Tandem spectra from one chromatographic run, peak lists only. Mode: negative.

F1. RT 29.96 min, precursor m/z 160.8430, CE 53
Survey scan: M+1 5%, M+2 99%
ProductMz;Intensity
160.844;1000
91.975;346
95.888;286
71.056;228

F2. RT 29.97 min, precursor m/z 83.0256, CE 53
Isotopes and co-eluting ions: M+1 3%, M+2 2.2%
ProductMz;Intensity
83.026;1000
76.260;356
52.920;335
64.295;325
62.836;316
53.478;312
51.993;295
73.555;295
72.246;282

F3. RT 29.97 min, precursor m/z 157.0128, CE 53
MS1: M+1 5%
ProductMz;Intensity
89.025;1000
119.938;492
80.053;403

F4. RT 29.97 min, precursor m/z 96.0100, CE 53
ProductMz;Intensity
68.014;1000
91.975;774
79.033;501
89.889;489
82.985;472
50.003;427

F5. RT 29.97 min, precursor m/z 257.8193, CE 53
ProductMz;Intensity
119.734;1000
121.204;987
147.639;953
132.070;936
142.937;935
110.429;877
104.484;850
120.479;815
164.575;777
146.960;754

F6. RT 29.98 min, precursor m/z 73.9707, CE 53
ProductMz;Intensity
62.620;1000

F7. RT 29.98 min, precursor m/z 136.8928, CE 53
ProductMz;Intensity
93.035;1000
136.893;764
56.615;508
124.496;485
83.443;458
59.614;415
67.177;405
53.308;394
51.131;363

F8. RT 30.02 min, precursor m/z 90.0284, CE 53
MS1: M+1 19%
ProductMz;Intensity
90.029;1000
56.499;141
71.490;129
57.288;110

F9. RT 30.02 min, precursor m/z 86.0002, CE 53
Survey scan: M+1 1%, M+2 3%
ProductMz;Intensity
86.000;1000
62.816;283
52.764;219
76.941;206
75.753;200
78.709;193
84.324;192
53.762;190

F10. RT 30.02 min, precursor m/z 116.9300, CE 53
ProductMz;Intensity
99.927;1000
116.930;641
73.030;201
101.349;178
58.220;154
85.833;151
89.430;148
59.296;138

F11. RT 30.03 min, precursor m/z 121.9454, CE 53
ProductMz;Intensity
61.988;1000
103.027;153
73.326;148
109.623;136
71.575;127
84.666;127
54.869;119
61.310;114

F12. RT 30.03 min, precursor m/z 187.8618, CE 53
ProductMz;Intensity
61.988;1000
141.870;850
130.927;769
86.073;765
123.958;729
123.113;707

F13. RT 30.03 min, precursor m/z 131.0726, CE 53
ProductMz;Intensity
85.056;1000
71.939;828
87.175;794
69.128;780

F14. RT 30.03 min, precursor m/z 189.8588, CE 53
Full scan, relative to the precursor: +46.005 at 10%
ProductMz;Intensity
61.988;1000
98.988;652
95.914;610
120.121;561
51.920;461

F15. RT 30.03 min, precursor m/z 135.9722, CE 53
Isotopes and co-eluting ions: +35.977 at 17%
ProductMz;Intensity
77.278;1000
54.121;816
59.214;730
52.997;721
60.114;663

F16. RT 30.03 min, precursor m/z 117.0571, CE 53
ProductMz;Intensity
99.927;1000
73.987;157
69.987;136
73.030;134

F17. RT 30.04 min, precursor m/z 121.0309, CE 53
ProductMz;Intensity
121.031;1000
112.520;577
51.588;517
102.497;510
109.032;506
69.409;506
89.598;462
67.903;458
67.720;419

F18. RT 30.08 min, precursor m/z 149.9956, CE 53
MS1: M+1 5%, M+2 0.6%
ProductMz;Intensity
149.996;1000
66.493;786
116.396;775
61.012;762
95.478;754
53.259;669
70.804;663
55.936;633

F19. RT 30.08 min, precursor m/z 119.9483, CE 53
ProductMz;Intensity
61.988;1000

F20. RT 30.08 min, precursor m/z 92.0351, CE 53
ProductMz;Intensity
92.035;1000
70.748;339
75.236;338
83.749;331
85.462;316
59.467;307
54.991;306
51.924;305
57.595;299

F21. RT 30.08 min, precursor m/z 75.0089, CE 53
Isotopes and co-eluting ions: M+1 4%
ProductMz;Intensity
75.009;1000
64.119;256
52.181;226
51.964;224

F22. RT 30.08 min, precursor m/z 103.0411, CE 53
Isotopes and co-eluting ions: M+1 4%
ProductMz;Intensity
55.235;1000
88.643;980
69.290;933
92.508;904
71.057;901
94.601;899
57.957;763

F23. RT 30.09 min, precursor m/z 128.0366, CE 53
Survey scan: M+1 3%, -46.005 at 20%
ProductMz;Intensity
94.981;1000
58.308;888
51.025;879
52.674;853
60.221;821
57.841;764

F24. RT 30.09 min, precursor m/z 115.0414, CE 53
ProductMz;Intensity
100.340;1000
97.654;974
57.055;849
59.620;768
58.129;714

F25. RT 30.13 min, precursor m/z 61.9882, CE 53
ProductMz;Intensity
61.988;1000

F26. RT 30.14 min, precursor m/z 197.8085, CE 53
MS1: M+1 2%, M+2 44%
ProductMz;Intensity
162.841;1000
78.611;452
98.148;448
86.855;446
59.354;425
54.728;413
59.937;400
82.465;390

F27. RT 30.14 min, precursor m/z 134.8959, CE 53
ProductMz;Intensity
134.896;1000
103.448;636
106.197;631
124.814;625
96.826;610
105.357;600
108.337;588
76.729;581
50.831;564
62.177;563

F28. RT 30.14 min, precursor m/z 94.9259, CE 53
ProductMz;Intensity
79.059;1000
63.717;807
55.496;758

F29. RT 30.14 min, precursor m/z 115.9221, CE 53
ProductMz;Intensity
61.784;1000
109.232;993
58.491;977
91.276;913
50.397;852
68.908;817

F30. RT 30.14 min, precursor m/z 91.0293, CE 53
ProductMz;Intensity
69.881;1000
59.549;980
56.086;965

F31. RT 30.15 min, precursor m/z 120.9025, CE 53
ProductMz;Intensity
56.111;1000
61.127;905
54.810;868
59.924;826

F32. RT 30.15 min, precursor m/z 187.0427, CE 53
ProductMz;Intensity
115.022;1000
187.044;982
109.858;445
110.878;443
108.064;421
50.898;395

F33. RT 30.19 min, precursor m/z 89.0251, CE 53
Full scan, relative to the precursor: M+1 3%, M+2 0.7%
ProductMz;Intensity
89.025;1000
71.014;24
87.009;16

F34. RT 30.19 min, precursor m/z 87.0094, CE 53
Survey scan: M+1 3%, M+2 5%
ProductMz;Intensity
61.403;1000
68.333;965
66.060;920
63.751;855

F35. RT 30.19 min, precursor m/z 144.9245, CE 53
ProductMz;Intensity
111.586;1000
51.925;966
131.567;946
118.770;918
61.039;912
67.418;821
67.158;793

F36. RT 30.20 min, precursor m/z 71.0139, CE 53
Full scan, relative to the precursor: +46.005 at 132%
ProductMz;Intensity
71.014;1000

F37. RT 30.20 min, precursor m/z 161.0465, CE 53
ProductMz;Intensity
90.859;1000
67.787;982
96.799;864
63.074;744
54.226;673

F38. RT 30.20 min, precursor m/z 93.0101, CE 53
ProductMz;Intensity
65.014;1000
66.581;479
80.114;477

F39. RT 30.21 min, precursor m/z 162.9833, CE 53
ProductMz;Intensity
91.974;1000
85.022;811
51.012;683
91.993;677
52.051;652

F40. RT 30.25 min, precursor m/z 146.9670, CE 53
ProductMz;Intensity
61.988;1000
89.025;34
72.301;28
98.863;27
77.303;25
75.679;24
79.743;24

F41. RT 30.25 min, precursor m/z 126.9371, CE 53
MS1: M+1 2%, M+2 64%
ProductMz;Intensity
79.943;1000
114.173;958
76.453;873
105.496;872
62.752;867
78.869;863
51.291;726

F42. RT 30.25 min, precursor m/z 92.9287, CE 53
ProductMz;Intensity
65.014;1000
80.581;526
56.205;525
52.785;478

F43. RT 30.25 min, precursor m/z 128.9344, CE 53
ProductMz;Intensity
72.262;1000
81.181;987
122.586;919
90.411;908
51.206;879
57.815;813

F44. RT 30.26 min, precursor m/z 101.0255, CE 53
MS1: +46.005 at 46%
ProductMz;Intensity
91.976;1000
65.000;729
74.958;637

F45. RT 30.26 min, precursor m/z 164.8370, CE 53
ProductMz;Intensity
91.975;1000
91.854;995
134.945;788
77.296;757
90.455;736
69.614;706

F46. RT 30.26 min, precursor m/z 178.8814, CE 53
ProductMz;Intensity
57.975;1000
153.167;794
86.998;771
56.917;753

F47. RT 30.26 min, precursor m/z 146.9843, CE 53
ProductMz;Intensity
61.988;1000
60.281;36
69.196;36
65.998;33
63.479;29

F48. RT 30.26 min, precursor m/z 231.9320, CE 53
ProductMz;Intensity
215.039;1000
212.868;968
68.962;893
98.935;782
61.988;780

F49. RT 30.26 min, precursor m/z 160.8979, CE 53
ProductMz;Intensity
142.593;1000
83.135;950
144.705;910
52.555;855
98.284;842
138.223;834
84.205;810
52.839;802
75.530;801
80.667;677

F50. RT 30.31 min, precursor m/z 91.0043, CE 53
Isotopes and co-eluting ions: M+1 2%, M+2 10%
ProductMz;Intensity
78.177;1000
59.969;983

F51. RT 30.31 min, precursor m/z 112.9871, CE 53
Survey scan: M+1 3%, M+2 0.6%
ProductMz;Intensity
68.996;1000
52.863;287
107.488;253
78.656;240
88.188;236

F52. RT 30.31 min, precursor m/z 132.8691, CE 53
ProductMz;Intensity
132.869;1000
65.586;352
66.696;347
81.506;305
79.461;299

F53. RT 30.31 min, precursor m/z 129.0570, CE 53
ProductMz;Intensity
69.995;1000
105.849;989
75.225;972
78.247;879

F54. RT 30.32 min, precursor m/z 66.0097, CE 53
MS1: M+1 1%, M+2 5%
ProductMz;Intensity
66.010;1000
62.547;80

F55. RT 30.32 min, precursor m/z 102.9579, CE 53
ProductMz;Intensity
95.949;1000
53.171;789
50.877;731

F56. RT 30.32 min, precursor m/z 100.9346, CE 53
ProductMz;Intensity
91.976;1000
62.055;655
54.023;562

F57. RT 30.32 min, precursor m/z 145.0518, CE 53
ProductMz;Intensity
100.220;1000
123.037;860
105.221;792
114.167;791
135.498;772
56.463;701
52.714;651

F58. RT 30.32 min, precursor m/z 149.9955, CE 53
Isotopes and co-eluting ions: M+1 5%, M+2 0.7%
ProductMz;Intensity
129.113;1000
99.916;874
55.452;867
57.787;826
68.305;825
75.183;785

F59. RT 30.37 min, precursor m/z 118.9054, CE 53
ProductMz;Intensity
91.976;1000
114.591;867
97.285;823
113.944;796
66.605;775
113.615;764
90.658;748
54.273;723
66.123;672

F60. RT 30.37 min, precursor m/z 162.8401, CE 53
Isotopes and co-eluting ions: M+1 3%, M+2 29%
ProductMz;Intensity
162.840;1000
73.918;474
126.172;408

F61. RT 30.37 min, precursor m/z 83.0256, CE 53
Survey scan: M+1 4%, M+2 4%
ProductMz;Intensity
83.026;1000
58.637;257

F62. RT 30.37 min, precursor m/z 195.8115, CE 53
ProductMz;Intensity
160.842;1000
70.512;698
77.079;675
68.778;659
103.167;637
144.496;625
190.331;618
141.045;617
70.339;602
141.447;572

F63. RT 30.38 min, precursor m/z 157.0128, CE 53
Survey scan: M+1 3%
ProductMz;Intensity
89.025;1000
62.930;556
95.876;507
50.002;427

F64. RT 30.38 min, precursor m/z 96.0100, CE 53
ProductMz;Intensity
68.014;1000
62.873;583
51.415;565
50.003;535
58.440;532
83.490;506
54.278;500
73.947;492
55.113;470

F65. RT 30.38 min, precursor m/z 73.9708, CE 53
ProductMz;Intensity
64.772;1000
53.401;998
58.332;933
58.681;896

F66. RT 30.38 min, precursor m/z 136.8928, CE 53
ProductMz;Intensity
93.036;1000
92.649;558

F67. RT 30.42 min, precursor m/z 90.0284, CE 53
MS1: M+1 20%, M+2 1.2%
ProductMz;Intensity
90.029;1000
84.777;175

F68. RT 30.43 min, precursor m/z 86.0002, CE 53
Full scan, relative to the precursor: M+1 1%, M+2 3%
ProductMz;Intensity
86.000;1000
67.603;206
58.815;202
67.743;201
72.375;194
52.313;185
84.395;184
56.306;183
50.950;181
54.555;164

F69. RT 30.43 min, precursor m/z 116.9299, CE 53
ProductMz;Intensity
99.927;1000
116.930;883
108.888;160
60.150;147
90.254;146
94.138;144
50.226;130
91.316;130

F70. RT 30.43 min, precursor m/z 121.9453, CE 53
ProductMz;Intensity
61.988;1000
71.534;145
68.397;140
101.236;134
70.556;121

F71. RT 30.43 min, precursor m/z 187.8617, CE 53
ProductMz;Intensity
84.244;1000
87.972;930
63.619;910
67.906;907
160.554;871
83.639;854
61.812;853
75.385;846

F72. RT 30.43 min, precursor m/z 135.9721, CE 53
ProductMz;Intensity
75.568;1000
133.710;948
72.416;807
100.268;769
101.470;733

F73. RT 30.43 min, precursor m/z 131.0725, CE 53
ProductMz;Intensity
82.916;1000
105.068;894
59.964;790
58.040;754

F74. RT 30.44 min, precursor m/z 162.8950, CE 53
ProductMz;Intensity
91.974;1000
63.028;684

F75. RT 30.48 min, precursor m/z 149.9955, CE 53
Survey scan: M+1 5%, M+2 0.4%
ProductMz;Intensity
108.215;1000
98.926;859
62.528;833
93.351;783

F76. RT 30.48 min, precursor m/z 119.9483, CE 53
ProductMz;Intensity
61.988;1000
74.798;68
94.757;61
65.778;59
71.505;55

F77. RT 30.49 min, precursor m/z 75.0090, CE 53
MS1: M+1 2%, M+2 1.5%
ProductMz;Intensity
75.009;1000
70.272;361
64.562;347
69.210;345
70.467;338
67.122;333
70.319;331
63.745;326
54.503;326
59.935;325

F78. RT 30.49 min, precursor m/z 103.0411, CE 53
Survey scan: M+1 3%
ProductMz;Intensity
57.860;1000
57.034;973
74.849;902
74.709;812
51.885;722

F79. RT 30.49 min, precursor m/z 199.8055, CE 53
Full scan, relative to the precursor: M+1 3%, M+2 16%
ProductMz;Intensity
199.807;1000
88.864;811
124.048;775
94.932;722

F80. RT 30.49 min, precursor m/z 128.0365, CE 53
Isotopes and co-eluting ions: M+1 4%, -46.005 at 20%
ProductMz;Intensity
118.793;1000
77.919;998
116.467;917
86.655;916
74.338;913
57.500;812

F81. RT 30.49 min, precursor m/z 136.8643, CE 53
ProductMz;Intensity
93.035;1000
92.471;882
115.156;876
67.580;862
120.764;832
57.384;821
80.288;766

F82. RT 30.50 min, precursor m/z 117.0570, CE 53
ProductMz;Intensity
99.927;1000
62.125;166
109.786;163

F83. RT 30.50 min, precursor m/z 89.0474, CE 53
ProductMz;Intensity
71.014;1000
87.009;401
85.885;250

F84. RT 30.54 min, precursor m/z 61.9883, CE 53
ProductMz;Intensity
61.988;1000

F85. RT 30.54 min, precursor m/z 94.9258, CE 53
ProductMz;Intensity
65.932;1000
52.561;842
73.824;801
76.938;798
72.907;774

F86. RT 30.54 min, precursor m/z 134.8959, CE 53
ProductMz;Intensity
134.896;1000
99.927;458
91.976;340
112.136;317

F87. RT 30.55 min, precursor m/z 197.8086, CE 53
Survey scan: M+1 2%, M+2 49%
ProductMz;Intensity
162.841;1000
53.695;680
183.485;626
71.054;596
195.585;567
86.977;562
54.204;557

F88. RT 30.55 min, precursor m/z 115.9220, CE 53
ProductMz;Intensity
82.007;1000
97.934;894

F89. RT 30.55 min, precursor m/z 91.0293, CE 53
ProductMz;Intensity
82.173;1000
88.662;976
66.759;875

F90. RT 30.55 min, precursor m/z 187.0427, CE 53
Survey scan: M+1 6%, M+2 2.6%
ProductMz;Intensity
187.043;1000
115.022;951
172.925;789
91.973;636
58.010;564

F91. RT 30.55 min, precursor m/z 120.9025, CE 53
ProductMz;Intensity
91.974;1000
113.365;568
55.644;529
65.600;491
63.311;460

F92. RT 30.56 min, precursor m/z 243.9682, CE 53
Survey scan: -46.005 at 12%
ProductMz;Intensity
99.927;1000
91.977;868
54.477;746
161.604;729
92.617;683
51.351;658

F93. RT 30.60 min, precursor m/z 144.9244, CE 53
ProductMz;Intensity
142.146;1000
116.994;888
97.995;867
67.044;742

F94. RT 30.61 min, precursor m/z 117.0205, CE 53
ProductMz;Intensity
99.927;1000
91.976;367
72.306;288
53.885;221
63.233;215
52.642;214

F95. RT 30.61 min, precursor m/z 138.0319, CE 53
ProductMz;Intensity
63.714;1000
90.155;999
74.619;974
52.160;946
64.779;931
61.348;926
50.510;856
60.334;844
54.871;757
60.201;755

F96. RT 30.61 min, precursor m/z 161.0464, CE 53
ProductMz;Intensity
60.445;1000
75.891;996
94.460;995
92.058;961
67.187;929
66.710;868

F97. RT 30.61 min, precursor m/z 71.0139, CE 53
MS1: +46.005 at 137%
ProductMz;Intensity
50.290;1000

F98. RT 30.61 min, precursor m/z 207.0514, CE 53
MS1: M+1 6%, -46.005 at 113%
ProductMz;Intensity
72.117;1000
64.857;974
131.374;968
146.302;966
108.910;914
55.615;766
56.057;731

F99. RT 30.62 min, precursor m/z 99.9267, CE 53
ProductMz;Intensity
99.927;1000
97.174;800
51.881;791
50.670;644

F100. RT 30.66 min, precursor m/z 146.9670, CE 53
ProductMz;Intensity
61.988;1000
113.601;49
102.759;47
68.545;45
57.346;42
60.011;42

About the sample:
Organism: Rattus norvegicus
Mass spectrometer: Thermo Q Exactive Orbitrap
Material: serum
Treatment: fluoxetine
Time: 3 weeks treatment
Dose: 15 mg/kg/day
Health: control (group housed)
Run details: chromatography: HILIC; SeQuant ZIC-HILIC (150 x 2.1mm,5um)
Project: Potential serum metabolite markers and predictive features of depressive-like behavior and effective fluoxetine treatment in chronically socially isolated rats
